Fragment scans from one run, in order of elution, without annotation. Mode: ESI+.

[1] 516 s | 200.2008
  114.9145	12
  117.9359	10
  121.0490	11
  126.0259	13
  137.9560	11
  157.0757	13
  158.9581	20
  173.0938	11
  173.1278	10
  176.9721	11
  177.0797	22
  182.0517	11
  198.1359	10
  200.2019	100

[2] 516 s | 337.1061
  109.1016	12
  127.0736	11
  146.1096	11
  177.1655	13
  186.9173	12
  227.0741	11
  247.1205	11
  249.2085	12
  270.9550	13
  299.1688	11
  305.8559	14
  319.2002	12
  335.1608	12
  337.1032	100

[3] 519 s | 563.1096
  291.0760	9
  329.2266	10
  338.0820	9
  352.2462	11
  387.4052	14
  409.2452	11
  468.8905	9
  482.1834	12
  485.8351	12
  491.9119	11
  500.0406	15
  516.3123	12
  561.3093	12
  563.1059	100

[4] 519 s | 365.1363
  161.1299	15
  207.9387	14
  209.9121	14
  212.0107	12
  232.1192	13
  263.9704	11
  278.1438	14
  291.9425	13
  307.1591	17
  309.1925	12
  315.0996	15
  325.2121	23
  339.9252	12
  365.1355	100

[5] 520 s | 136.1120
  106.0630	11
  107.0718	9
  118.0656	9
  120.0788	9
  121.0867	19
  122.0891	15
  134.0947	10
  136.1100	100

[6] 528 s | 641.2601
  249.0954	34
  281.1190	34
  344.1985	43
  349.1789	33
  383.2173	45
  389.1880	34
  412.1639	35
  430.1728	100
  478.2278	33
  540.9096	34
  544.3217	36
  588.9684	34
  605.9943	33
  641.2555	54

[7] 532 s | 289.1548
  107.0862	9
  135.1120	8
  152.0605	8
  187.0806	8
  187.1460	9
  204.1791	9
  231.9615	10
  233.0881	24
  235.1002	9
  239.1393	9
  253.1607	9
  256.1365	12
  287.3149	9
  289.1511	100

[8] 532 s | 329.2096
  165.9707	9
  169.9764	10
  171.1226	10
  190.9467	10
  197.0812	10
  207.1732	10
  244.9260	9
  247.1205	11
  285.0770	9
  289.1536	100
  300.0883	11
  307.1643	18
  327.2339	10
  329.2076	25

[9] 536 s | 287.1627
  140.9619	12
  143.1085	12
  157.1031	12
  169.0953	11
  184.9471	11
  185.0980	24
  201.9358	11
  241.1964	12
  245.9861	11
  251.9809	15
  268.3014	11
  269.1823	21
  271.1614	12
  287.1600	100

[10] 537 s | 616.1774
  252.2716	13
  298.9585	13
  332.2330	13
  337.1823	13
  351.1155	17
  498.1436	14
  514.1708	14
  515.9233	14
  557.1647	69
  558.1664	47
  559.1708	16
  560.1821	15
  580.7094	14
  616.1737	100

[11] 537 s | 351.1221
  95.0643	14
  135.0009	12
  147.0783	13
  169.0254	12
  187.1541	15
  221.9629	15
  228.9674	13
  250.9300	12
  255.0451	14
  308.1015	15
  335.9300	15
  349.1193	12
  349.2336	14
  351.1187	100

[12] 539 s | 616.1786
  201.0487	9
  365.1303	12
  415.9759	12
  497.1695	10
  498.1412	15
  536.7516	11
  556.1797	9
  557.1618	39
  558.1650	33
  559.1515	10
  573.8904	10
  600.3535	12
  614.1800	12
  616.1740	100

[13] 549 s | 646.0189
  329.2048	14
  330.2170	5
  341.2099	15
  343.2194	11
  344.9595	4
  419.0626	4
  435.0648	3
  457.2844	3
  478.1755	4
  502.3172	4
  552.8191	4
  631.1695	4
  644.0104	100
  646.0273	7

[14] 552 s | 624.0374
  125.9915	2
  331.9552	3
  393.9718	4
  411.9816	2
  413.9773	3
  415.9732	2
  455.9886	5
  475.9911	5
  477.9885	6
  540.0049	11
  541.0051	2
  558.0156	5
  622.0291	100
  624.0339	5

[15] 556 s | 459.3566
  148.0356	9
  207.0241	8
  243.9831	8
  249.1519	8
  256.8790	9
  269.2018	8
  379.9243	7
  387.2287	7
  401.2458	8
  422.3116	7
  439.2298	8
  456.2847	12
  456.7652	9
  459.3541	100

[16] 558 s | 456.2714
  180.9336	14
  184.0766	13
  276.9069	12
  281.1522	12
  287.0527	14
  353.0683	17
  362.2707	14
  371.1505	17
  382.0687	13
  420.3834	12
  422.3076	13
  436.8668	14
  454.1785	21
  456.2684	100

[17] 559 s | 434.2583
  137.1296	11
  329.7104	11
  344.1743	12
  347.8745	12
  364.8662	12
  365.1332	19
  387.3617	13
  388.3455	11
  389.1761	14
  404.2035	12
  408.4722	11
  417.1659	13
  432.1888	41
  434.2540	100

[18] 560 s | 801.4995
  184.0739	13
  245.1097	12
  303.9029	14
  436.8556	13
  494.7982	9
  574.9683	13
  602.0224	11
  618.8280	9
  688.8683	13
  698.0871	11
  728.4080	12
  757.7949	12
  760.9868	11
  801.4960	100

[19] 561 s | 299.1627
  163.0758	10
  163.1445	9
  173.0990	10
  196.0878	10
  202.1338	10
  203.9971	11
  239.1485	12
  239.2336	9
  240.2352	9
  241.9821	9
  255.1658	9
  258.2769	12
  271.2105	11
  299.1600	100

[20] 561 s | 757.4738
  348.2013	14
  355.1243	11
  359.9071	11
  375.8930	13
  431.9817	11
  439.8724	11
  571.9659	11
  573.1278	11
  602.0518	11
  606.0774	12
  674.8631	11
  688.4246	11
  705.6797	11
  757.4637	100

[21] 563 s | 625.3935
  269.9344	4
  289.9403	7
  331.9559	9
  455.9863	4
  456.9815	4
  475.9882	12
  477.9893	9
  540.0070	16
  541.0013	5
  558.0273	5
  602.0237	4
  622.0279	100
  623.0305	47
  625.3914	80

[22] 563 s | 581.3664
  135.0009	4
  186.0937	4
  198.9631	4
  218.0721	3
  255.2485	4
  315.2372	4
  339.1072	3
  428.9014	4
  436.9763	3
  494.1610	3
  516.1673	4
  538.6298	4
  565.3600	4
  581.3630	100

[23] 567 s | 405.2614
  140.9076	6
  184.0739	6
  228.9372	7
  231.8493	7
  271.9156	7
  273.8883	6
  283.2643	8
  300.2261	8
  314.2133	7
  326.2037	8
  349.9676	8
  359.8845	8
  378.1730	7
  405.2610	100

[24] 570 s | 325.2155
  152.8910	7
  174.9025	5
  185.0120	6
  189.0316	6
  257.9039	7
  267.1811	7
  282.2909	5
  285.1861	5
  286.2844	7
  290.9434	7
  297.9132	6
  323.1555	5
  323.2020	10
  325.2131	100

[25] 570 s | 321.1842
  119.0841	14
  121.0993	13
  145.0985	18
  179.1337	15
  190.9521	14
  202.9580	18
  206.0374	16
  210.9686	16
  278.1535	13
  286.2305	16
  301.2131	17
  303.2278	20
  319.2141	14
  321.1808	100

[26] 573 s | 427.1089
  105.0327	37
  106.0343	10
  138.9184	10
  160.9917	45
  178.9994	21
  203.8919	11
  237.0571	11
  238.9546	12
  310.2466	11
  359.9335	12
  365.1358	10
  400.1050	10
  425.3025	11
  427.1030	100

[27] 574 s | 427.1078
  105.0316	20
  160.9881	19
  163.0672	12
  179.0005	11
  197.0107	18
  314.0262	13
  328.8833	13
  344.1613	13
  365.1345	19
  366.1294	15
  381.0980	15
  411.1917	12
  423.2082	12
  427.1071	100

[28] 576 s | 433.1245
  167.0105	11
  243.0566	10
  249.1392	10
  285.3220	10
  318.9120	11
  340.9603	9
  352.4027	11
  355.3004	10
  365.1346	100
  366.1407	36
  371.0084	9
  389.3776	10
  403.2159	11
  417.0682	9

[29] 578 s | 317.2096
  105.0386	12
  150.0692	13
  163.1114	12
  164.9977	13
  177.1310	16
  193.1226	11
  217.1561	12
  248.9163	15
  266.0924	12
  289.9090	11
  290.0818	13
  301.2130	15
  315.2937	13
  317.2065	100

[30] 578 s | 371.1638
  130.9571	13
  138.9160	12
  155.1014	17
  242.9458	14
  317.9887	13
  335.2934	14
  339.9836	13
  340.1414	15
  346.2133	21
  348.0081	13
  348.1790	15
  349.0052	14
  352.3152	16
  371.1623	100

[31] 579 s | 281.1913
  134.9986	12
  163.0707	19
  193.1005	12
  211.1154	14
  217.0740	13
  223.1158	16
  234.9566	12
  238.1346	17
  253.1598	18
  254.1622	22
  263.2368	12
  266.9925	12
  271.1646	12
  281.1874	100

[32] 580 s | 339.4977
  105.0328	52
  140.9430	11
  162.0988	10
  163.0749	100
  175.9331	10
  216.1776	10
  244.9134	11
  264.0640	11
  275.1215	11
  277.0901	16
  293.0281	11
  295.1886	13
  313.1981	10
  318.3970	12

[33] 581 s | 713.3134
  184.0766	13
  244.0988	10
  365.1367	89
  366.1376	100
  367.1422	75
  368.1452	37
  371.1537	28
  372.1750	9
  373.2508	9
  374.2550	11
  427.0981	11
  431.3822	12
  462.1104	10
  710.3665	11

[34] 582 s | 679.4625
  319.2037	10
  337.1082	25
  337.1799	11
  341.2074	32
  355.2632	10
  365.1327	100
  366.1449	23
  367.1407	18
  420.8979	10
  513.1694	12
  609.9445	12
  661.2628	11
  677.4100	17
  679.4568	40

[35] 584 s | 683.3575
  310.8709	5
  341.2079	100
  342.2101	29
  343.2167	6
  360.1904	4
  363.1464	3
  365.1359	71
  365.1956	3
  366.1353	18
  367.1440	6
  475.7068	4
  570.0922	3
  644.0021	4
  680.4689	4

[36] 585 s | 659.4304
  271.1910	11
  341.2067	100
  342.2095	19
  365.1409	12
  464.0205	11
  517.4886	13
  556.3530	10
  559.1684	10
  574.4868	11
  616.1683	22
  617.1978	14
  618.1707	17
  657.3536	12
  659.4269	15

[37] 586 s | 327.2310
  91.0500	4
  164.9773	4
  166.9413	4
  171.0132	4
  195.0025	4
  240.9925	4
  242.9243	4
  243.8992	4
  280.9054	4
  285.2820	4
  305.8838	5
  310.2159	5
  325.2116	12
  327.2284	100

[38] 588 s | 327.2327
  106.0610	4
  129.0694	4
  130.0649	20
  156.0788	5
  170.0964	5
  210.1284	4
  210.1802	5
  280.9354	4
  286.0017	4
  286.2879	3
  304.0349	4
  310.2146	13
  325.2166	5
  327.2324	100

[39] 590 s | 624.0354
  247.9335	2
  287.9467	3
  331.9543	5
  351.9626	3
  353.9575	2
  393.9698	5
  413.9788	4
  455.9875	4
  475.9883	5
  477.9893	7
  540.0060	13
  558.0154	6
  622.0291	100
  624.0338	4

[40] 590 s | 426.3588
  95.0895	7
  135.1189	6
  137.1157	6
  187.0806	8
  200.0961	8
  294.0307	7
  318.9333	6
  367.2794	13
  374.2377	7
  385.7773	6
  404.1280	6
  424.2601	6
  424.7775	6
  426.3554	100

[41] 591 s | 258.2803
  105.0407	12
  119.0841	7
  131.1030	9
  149.1345	8
  163.9869	10
  194.9413	8
  197.0784	7
  201.1842	8
  212.9564	8
  215.8939	10
  228.1339	13
  235.8666	7
  236.8549	8
  258.2794	100

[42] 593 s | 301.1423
  121.0665	12
  130.1181	12
  133.1045	11
  158.9319	11
  171.1095	11
  184.9335	13
  187.1132	10
  225.1647	11
  245.0784	10
  245.1980	12
  257.2205	11
  258.2493	13
  285.1575	11
  301.1395	100

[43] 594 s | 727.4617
  127.0377	15
  287.0999	17
  308.3076	16
  331.1685	16
  332.9382	15
  517.2892	22
  584.0809	15
  586.7051	15
  616.8153	18
  644.1586	27
  680.9932	18
  685.4722	18
  724.2085	15
  727.4553	100

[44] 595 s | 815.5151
  187.0833	9
  325.2232	10
  579.3961	11
  590.3069	14
  614.5291	13
  624.6298	9
  631.1527	9
  643.9968	11
  645.0338	9
  662.8395	10
  668.7403	10
  699.8868	11
  763.3221	10
  815.5093	100

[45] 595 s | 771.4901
  167.0364	14
  315.1985	13
  343.8994	11
  388.8558	11
  411.2445	12
  547.1483	15
  548.1124	13
  619.0615	11
  638.9163	12
  678.0000	14
  685.3629	16
  689.9085	14
  751.7153	11
  771.4847	100

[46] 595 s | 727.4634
  265.2459	12
  329.8985	16
  341.8211	12
  350.9065	15
  374.0356	15
  412.9939	15
  436.9556	15
  476.3972	13
  582.9561	13
  589.5513	20
  595.5504	16
  663.9471	13
  723.5019	23
  727.4569	100

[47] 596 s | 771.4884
  104.1086	10
  184.0740	10
  342.9148	8
  413.8600	10
  437.4633	7
  448.8714	8
  546.7295	7
  556.8835	9
  602.0178	9
  660.8382	7
  704.8397	7
  730.9406	8
  753.8777	7
  771.4850	100

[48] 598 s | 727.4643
  167.1213	7
  201.0996	5
  364.2888	6
  389.2287	6
  395.7893	7
  488.7212	5
  500.8328	6
  589.5494	7
  601.3342	5
  641.3544	10
  642.3617	5
  644.0306	6
  723.4054	5
  727.4554	100

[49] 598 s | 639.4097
  141.0517	23
  144.9284	10
  169.0797	13
  302.1465	11
  323.2057	11
  325.2143	14
  342.9774	15
  344.2907	15
  363.2525	11
  411.1920	10
  482.8259	10
  495.8614	11
  531.2467	10
  639.4052	100

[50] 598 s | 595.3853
  127.0378	16
  170.0126	16
  215.0935	13
  313.2099	12
  314.2169	14
  318.9940	14
  327.2350	14
  399.0310	14
  419.9429	19
  439.8140	14
  486.0103	15
  491.2234	14
  551.4395	14
  595.3770	100

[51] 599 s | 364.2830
  206.8495	9
  243.0886	10
  264.2743	9
  278.8876	9
  303.2579	13
  325.2090	30
  326.2144	10
  327.2217	10
  335.3134	12
  349.2811	10
  360.2469	10
  361.9185	12
  362.3086	10
  364.2786	100

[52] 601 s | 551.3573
  95.0410	16
  143.9931	15
  188.0646	15
  299.1443	16
  327.2276	26
  333.7522	19
  343.2281	17
  344.2354	15
  395.1841	15
  400.2803	16
  403.4321	16
  506.9852	15
  520.4309	16
  551.3539	100

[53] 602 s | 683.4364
  135.0171	3
  156.0846	4
  254.1433	4
  322.9947	3
  327.2253	4
  339.1880	3
  365.2848	3
  375.1720	3
  379.1499	4
  434.8407	3
  595.3126	3
  638.8158	3
  644.0137	4
  683.4313	100

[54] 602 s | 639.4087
  115.0554	2
  155.0346	2
  171.0668	2
  272.2375	3
  327.2285	12
  328.2379	2
  329.2338	2
  337.1057	5
  338.1026	3
  339.1844	2
  375.2183	2
  431.0971	3
  592.8678	3
  639.4082	100

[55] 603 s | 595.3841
  127.0401	4
  155.0693	5
  257.0259	4
  257.1217	4
  327.2289	17
  347.1624	4
  408.0544	5
  432.8137	4
  478.8460	4
  509.2780	5
  545.9945	5
  553.3246	5
  592.4317	4
  595.3818	100

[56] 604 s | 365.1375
  217.0740	10
  256.8918	9
  268.2296	9
  305.2464	9
  307.9268	9
  321.1480	10
  323.2199	11
  325.2140	10
  327.2285	100
  330.2781	10
  333.7230	10
  343.0657	11
  363.2069	9
  365.1360	68

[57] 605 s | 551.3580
  130.0863	4
  199.0978	4
  200.0962	4
  215.0833	5
  247.9375	4
  267.2754	4
  302.9078	4
  340.9016	4
  356.9116	4
  446.8662	4
  461.0881	5
  465.2487	8
  491.3201	4
  551.3539	100

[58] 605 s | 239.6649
  92.9992	29
  129.0578	33
  143.0691	30
  154.1140	30
  165.1049	50
  166.0782	31
  182.0892	43
  189.0969	45
  196.1030	49
  198.1078	30
  204.1133	38
  209.0823	32
  218.1331	100
  225.1476	75

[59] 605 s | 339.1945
  157.0482	12
  179.1790	12
  210.9541	12
  250.1864	11
  280.9119	16
  286.9413	13
  295.1167	18
  297.2025	13
  300.1880	13
  303.3098	23
  304.9514	12
  317.1197	11
  317.1942	11
  339.1919	100

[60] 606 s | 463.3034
  111.0602	7
  127.0426	10
  150.1229	9
  162.9488	11
  171.0626	7
  199.0931	10
  209.2091	9
  216.1016	9
  359.9600	10
  367.0593	10
  378.2117	7
  414.5038	8
  451.8615	9
  463.3021	100

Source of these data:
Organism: Streptococcus sp. C150
Mass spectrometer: maXis
Material: biofilm extract
Title: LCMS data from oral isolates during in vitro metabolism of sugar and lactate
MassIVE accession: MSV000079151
